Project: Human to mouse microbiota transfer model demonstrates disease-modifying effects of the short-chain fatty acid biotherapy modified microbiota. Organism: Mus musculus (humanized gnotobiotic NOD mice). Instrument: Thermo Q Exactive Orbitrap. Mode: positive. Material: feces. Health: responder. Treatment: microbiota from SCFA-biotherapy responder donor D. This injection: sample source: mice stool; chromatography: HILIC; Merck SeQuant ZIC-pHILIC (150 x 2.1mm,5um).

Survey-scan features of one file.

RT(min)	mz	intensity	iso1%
3.36	427.3219	1.9e6	-
3.36	375.3304	1.8e6	-
3.36	379.2848	1.8e6	-
3.36	394.2606	1.7e6	-
3.36	328.2342	1.3e6	-
3.36	425.2676	1.2e6	-
3.36	761.5891	1.0e6	-
3.38	736.5896	5.5e6	-
3.38	466.3896	5.1e6	38
3.38	696.3110	3.9e6	-
3.38	469.2940	3.9e6	-
3.38	165.0911	3.6e6	-
3.38	459.3477	2.8e6	-
3.38	461.3635	2.8e6	-
3.38	443.3526	2.6e6	-
3.38	401.3423	2.3e6	-
3.38	784.5851	2.2e6	-
3.38	441.3014	1.8e6	35
3.38	467.2776	1.7e6	-
3.38	493.2943	1.7e6	-
3.38	958.6467	1.6e6	60
3.38	432.3554	1.4e6	-
3.38	480.3751	1.3e6	-
3.38	611.4938	1.2e6	-
3.38	165.1278	1.1e6	-
3.38	471.3108	1.0e6	-
3.39	428.3609	1.9e6	-
3.39	807.5737	1.8e6	-
3.39	759.5719	1.4e6	-
3.39	365.2692	1.2e6	-
3.41	329.2492	3.2e6	-
3.41	245.2269	3.0e6	-
3.41	409.3305	1.8e6	-
3.41	358.3004	1.1e6	-
3.42	362.2697	4.0e6	28
3.42	537.2870	4.0e6	-
3.42	479.3733	3.4e6	-
3.42	511.3030	1.8e6	-
3.42	311.2380	1.7e6	-
3.42	364.2859	1.5e6	-
3.42	732.5584	1.5e6	-
3.42	418.2977	1.3e6	-
3.42	395.2978	1.3e6	-
3.44	849.4751	2.6e6	61
3.44	573.4022	2.4e6	46
3.44	378.2660	2.4e6	-
3.44	733.5760	2.2e6	-
3.44	462.3615	1.9e6	-
3.44	471.2732	1.8e6	-
3.44	397.3133	1.5e6	-
3.44	392.2838	1.3e6	-
3.44	642.4974	1.3e6	-
3.44	429.3388	1.2e6	-
3.44	551.2668	1.2e6	-
3.46	380.1899	3.5e6	18
3.46	455.2786	3.3e6	-
3.46	315.2714	2.6e6	-
3.46	425.3425	1.4e6	-
3.46	319.2269	1.4e6	-
3.46	253.2531	1.3e6	-
3.46	313.2561	1.1e6	-
3.46	445.3332	1.1e6	-
3.47	394.2943	5.4e6	-
3.47	411.1952	2.8e6	-
3.47	946.5291	2.7e6	74
3.47	487.1940	2.5e6	30
3.47	441.3375	2.1e6	-
3.47	380.1527	2.0e6	-
3.47	343.2273	1.8e6	-
3.47	405.3010	1.6e6	-
3.47	335.2584	1.3e6	-
3.47	191.1073	1.3e6	-
3.47	487.3066	1.2e6	-
3.47	664.4984	1.1e6	-
3.49	304.2488	4.7e6	-
3.49	377.2677	4.6e6	-
3.49	598.3329	2.6e6	-
3.49	375.2527	1.8e6	-
3.49	419.2432	1.5e6	-
3.49	470.2968	1.3e6	-
3.49	325.2172	1.2e6	-
3.49	415.3223	1.1e6	-
3.49	912.5351	1.1e6	-
3.49	468.2974	1.0e6	-
3.49	203.1436	1.0e6	-
3.50	231.1384	5.2e6	21
3.50	485.1782	1.9e6	-
3.50	325.2379	1.8e6	-
3.50	301.2167	1.7e6	-
3.50	518.2002	1.2e6	-
3.50	135.1171	1.2e6	-
3.50	312.2255	1.0e6	-
3.52	271.2274	2.9e6	-
3.52	401.2682	2.1e6	-
3.52	199.1699	2.0e6	-
3.52	279.1596	1.8e6	-
3.52	265.2534	1.8e6	-
3.52	301.2745	1.5e6	-
3.52	397.2162	1.5e6	-
3.52	347.2601	1.1e6	-
3.52	363.2532	1.1e6	-
3.53	317.2883	5.3e6	-
3.53	312.2539	5.1e6	-
3.53	321.2426	2.0e6	-
3.53	477.3581	1.9e6	-
3.53	525.3091	1.9e6	-
3.53	570.3401	1.8e6	-
3.53	366.1739	1.7e6	-
3.53	538.2897	1.6e6	-
3.53	288.2539	1.6e6	-
3.53	345.2434	1.5e6	-
3.53	443.3178	1.3e6	-
3.53	579.3188	1.2e6	-
3.53	118.0653	1.1e6	-
3.53	498.3274	1.1e6	-
3.55	322.2744	2.5e6	-
3.55	376.2595	1.6e6	-
3.55	344.2802	1.4e6	-
3.55	298.2741	1.4e6	-
3.55	259.2059	1.2e6	-
3.55	584.3261	1.1e6	-
3.56	545.3349	5.2e6	-
3.56	388.3064	4.2e6	35
3.56	536.2742	3.1e6	-
3.56	660.5057	1.7e6	-
3.56	372.2912	1.7e6	-
3.56	439.3216	1.5e6	-
3.56	327.3091	1.5e6	-
3.56	599.3416	1.4e6	-
3.56	437.3061	1.4e6	-
3.56	724.9527	1.2e6	-
3.56	253.2167	1.2e6	-
3.56	697.3144	1.2e6	-
3.58	597.3292	5.3e6	-
3.58	386.2910	2.4e6	42
3.58	485.2889	1.7e6	-
3.58	559.3864	1.7e6	-
3.58	259.1910	1.5e6	-
3.58	147.1172	1.2e6	-
3.59	417.2976	1.8e6	-
3.59	555.3183	1.1e6	-
3.59	567.3190	1.1e6	-
3.61	275.2009	2.6e6	-
3.61	371.2789	2.2e6	-
3.61	503.1893	2.1e6	-
3.61	404.3014	1.8e6	-
3.61	455.3164	1.7e6	-
3.61	380.2810	1.7e6	-
3.61	436.3064	1.4e6	-
3.61	296.2587	1.3e6	-
3.61	269.2117	1.3e6	-
3.61	223.1698	1.2e6	-
3.62	399.1975	3.8e6	-
3.62	328.2502	3.7e6	-
3.62	384.1843	3.4e6	-
3.62	488.2400	3.2e6	-
3.62	546.3394	2.1e6	-
3.62	526.3141	1.9e6	-
3.62	393.2399	1.3e6	-
3.62	488.9795	1.2e6	-
3.64	261.2217	3.1e6	-
3.64	308.2073	1.9e6	-
3.64	305.2494	1.8e6	-
3.64	475.3422	1.6e6	-
3.64	524.2762	1.5e6	-
3.64	768.4762	1.2e6	-
3.64	577.3681	1.2e6	-
3.65	417.3369	1.6e6	-
3.65	474.3004	1.5e6	-
3.65	256.2640	1.5e6	-
3.65	123.1171	1.3e6	-
3.67	369.2634	3.1e6	-
3.67	431.3151	2.3e6	-
3.67	666.4589	1.9e6	-
3.67	109.1014	1.6e6	-
3.67	724.4519	1.5e6	-
3.67	171.1384	1.4e6	-
3.67	571.3511	1.4e6	-
3.67	95.0858	1.2e6	-
3.68	543.2824	2.4e6	-
3.68	313.2014	1.8e6	-
3.68	614.3859	1.7e6	-
3.68	658.4121	1.5e6	65
3.68	418.1666	1.3e6	-
3.68	458.2287	1.2e6	-
3.68	478.3568	1.1e6	-
3.70	236.1134	3.4e6	-
3.70	514.2915	2.9e6	-
3.70	277.1808	2.3e6	-
3.70	361.2381	1.4e6	-
3.70	223.0969	1.1e6	-
3.71	569.3384	4.7e6	-
3.71	547.3503	2.7e6	-
3.71	334.2964	2.7e6	-
3.71	301.2935	1.9e6	-
3.71	323.2586	1.9e6	-
3.71	555.2825	1.9e6	-
3.71	367.2479	1.7e6	-
3.71	177.0553	1.5e6	-
3.71	636.3994	1.3e6	76
3.71	615.3396	1.1e6	-
3.73	410.1638	3.5e6	-
3.73	295.1917	3.0e6	-
3.73	746.4649	1.5e6	-
3.73	354.1738	1.1e6	-
3.73	364.3423	1.1e6	-
3.73	347.3160	1.1e6	-
3.73	466.2282	1.1e6	-
3.74	325.2935	4.5e6	-
3.74	382.1686	2.3e6	-
3.74	314.3058	1.8e6	-
3.74	456.3196	1.2e6	-
3.76	433.2418	4.5e6	-
3.76	702.4025	3.7e6	-
3.76	501.3074	2.0e6	-
3.76	406.2960	1.7e6	-
3.76	548.3248	1.7e6	-
3.76	445.2908	1.5e6	-
3.76	680.4236	1.4e6	-
3.76	344.2431	1.1e6	-
3.76	249.1855	1.0e6	-
3.76	251.2010	1.0e6	-
3.77	647.5098	1.8e6	-
3.77	471.3112	1.3e6	-
3.77	602.3103	1.2e6	-
3.77	530.2866	1.1e6	-
3.77	133.1016	1.0e6	-
3.80	870.5209	1.4e6	-
3.80	308.2227	1.2e6	-
3.80	680.9264	1.1e6	-
3.82	550.3421	5.1e6	36
3.82	557.2964	2.6e6	45
3.82	703.4092	2.1e6	-
3.82	541.2661	1.6e6	-
3.82	503.6547	1.3e6	-
3.83	307.2637	1.7e6	-
3.83	149.0237	1.6e6	-
3.83	530.3705	1.0e6	-
3.85	396.1482	3.7e6	27
3.85	517.3327	2.7e6	-
3.85	473.3273	2.1e6	-
3.85	559.3127	1.4e6	-
3.85	479.2956	1.4e6	-
3.85	550.2944	1.3e6	-
3.85	733.5743	1.0e6	-
3.85	452.2749	1.0e6	-
3.86	287.2223	2.4e6	-
3.86	358.2698	1.4e6	-
3.86	551.3075	1.3e6	-
3.88	462.2604	4.5e6	-
3.88	633.3544	3.1e6	-
3.88	319.1907	2.3e6	-
3.88	484.2686	2.2e6	-
3.88	406.2332	1.4e6	-
3.88	358.1321	1.2e6	-
3.88	399.3269	1.2e6	-
3.88	450.3587	1.1e6	-
3.88	257.1752	1.1e6	-
3.88	605.3551	1.0e6	-
3.89	316.3213	4.6e6	-
3.89	378.2377	2.3e6	-
3.89	416.2161	2.1e6	-
3.89	433.3320	1.2e6	-
3.91	414.1937	2.3e6	-
3.91	587.3055	1.6e6	-
3.91	460.2439	1.6e6	-
3.91	828.5145	1.3e6	-
3.91	467.3033	1.1e6	-
3.91	443.3189	1.0e6	-
3.92	289.2936	2.6e6	-
3.92	195.1386	1.6e6	-
3.92	349.2379	1.2e6	-
3.92	463.2634	1.2e6	-
3.94	228.1962	2.6e6	-
3.94	542.3256	2.2e6	-
3.94	553.3389	2.0e6	-
3.94	133.0863	1.1e6	-
3.95	480.3091	3.5e6	-
3.95	151.0969	2.5e6	-
3.95	325.2741	2.0e6	-
3.95	518.3293	1.6e6	57
3.95	500.3057	1.2e6	-
3.95	255.1595	1.1e6	-
3.95	375.2167	1.1e6	-
3.97	339.2531	2.8e6	-
3.97	570.3576	2.6e6	-
3.97	158.1544	2.4e6	-
3.97	286.2745	2.3e6	-
3.97	303.2319	1.7e6	-
3.97	213.1491	1.5e6	-
3.97	233.1324	1.2e6	-
3.97	428.2165	1.1e6	-
3.97	476.2748	1.1e6	-
3.97	784.4899	1.1e6	-
3.98	392.2188	2.5e6	-
3.98	525.2723	2.3e6	-
3.98	400.1791	1.6e6	-
3.98	534.2998	1.6e6	-
3.98	696.4354	1.3e6	-
3.98	510.3532	1.3e6	-
3.98	493.2974	1.2e6	-
3.98	740.4633	1.2e6	-
3.98	466.3565	1.1e6	-
3.98	173.1178	1.1e6	-
3.98	426.2019	1.0e6	-
4.00	478.2931	3.0e6	-
4.00	328.3217	2.5e6	-
4.00	337.2374	2.1e6	-
4.00	289.2380	1.9e6	-
4.00	253.2166	1.7e6	-
4.00	508.3375	1.2e6	-
4.00	368.2187	1.1e6	-
4.01	586.2955	2.3e6	-
4.01	284.2953	2.2e6	-
4.01	423.3620	2.2e6	-
4.01	561.2926	2.1e6	-
4.01	349.2766	1.5e6	-
4.01	464.3122	1.4e6	-
4.01	343.2844	1.3e6	-
4.01	436.2445	1.3e6	-
4.01	217.1076	1.2e6	-
4.01	480.3439	1.2e6	-
4.01	149.1329	1.1e6	-
4.01	331.2483	1.0e6	-
4.01	443.3824	1.0e6	-
4.03	234.1487	5.5e6	-
4.03	409.3125	2.1e6	-
4.03	592.3714	1.4e6	-
4.03	119.0859	1.3e6	-
4.03	410.2554	1.1e6	-
4.03	526.3766	1.0e6	-
4.04	247.1545	1.9e6	-
4.04	379.2469	1.8e6	-
4.04	309.2793	1.2e6	-
4.04	575.3076	1.2e6	-
4.06	412.1793	4.1e6	31
4.06	264.1810	3.6e6	-
4.06	363.1952	3.2e6	-
4.06	163.1333	3.2e6	-
4.06	341.2689	2.3e6	-
4.06	504.3692	1.7e6	-
4.06	508.3702	1.4e6	-
4.06	335.2220	1.4e6	-
4.06	584.3250	1.2e6	-
4.06	374.2306	1.2e6	-
4.06	379.2848	1.0e6	-
4.07	282.2795	5.0e6	27
4.07	344.2574	2.8e6	-
4.07	573.2967	1.5e6	-
4.07	357.2628	1.4e6	-
4.07	634.3561	1.3e6	-
4.09	533.2961	3.6e6	-
4.09	842.4852	1.6e6	-
4.09	438.2980	1.5e6	-
4.09	390.3215	1.1e6	-
4.10	525.3765	2.7e6	-
4.10	532.3149	1.2e6	-
4.10	289.2135	1.1e6	-
4.12	348.2748	5.3e6	-
4.12	333.2640	5.1e6	19
4.12	439.3576	2.8e6	-
4.12	412.2703	2.0e6	-
4.12	429.2060	1.7e6	-
4.12	482.3237	1.6e6	-
4.12	249.1490	1.5e6	-
4.12	364.2233	1.4e6	-
4.12	652.4122	1.2e6	-
4.12	246.1703	1.2e6	-
4.12	396.2127	1.1e6	-
4.13	841.4820	2.9e6	-
4.13	455.3505	2.6e6	-
4.13	492.2351	1.8e6	-
4.13	424.2821	1.8e6	-
4.13	230.1473	1.6e6	-
4.13	353.2324	1.5e6	-
4.13	317.3249	1.2e6	-
4.13	341.2111	1.1e6	-
4.13	879.5498	1.0e6	-
4.15	422.3096	5.4e6	-
4.15	523.3604	3.7e6	-
4.15	397.3126	1.2e6	-
4.15	410.2675	1.1e6	-
4.16	544.3411	2.5e6	-
4.16	575.3088	1.4e6	-
4.16	519.2826	1.3e6	-
4.16	349.1785	1.2e6	-
4.18	478.2558	3.1e6	41
4.18	304.2851	2.0e6	-
4.18	359.2795	1.9e6	-
4.18	234.1586	1.5e6	-
4.18	226.1805	1.4e6	-
4.18	155.1071	1.4e6	-
4.18	313.1768	1.4e6	-
4.18	893.5628	1.3e6	-
4.18	564.3593	1.2e6	-
4.18	452.2760	1.1e6	-
4.19	521.3436	4.7e6	-
4.19	346.2589	3.5e6	-
4.19	280.2636	1.6e6	-
4.19	373.2583	1.4e6	-
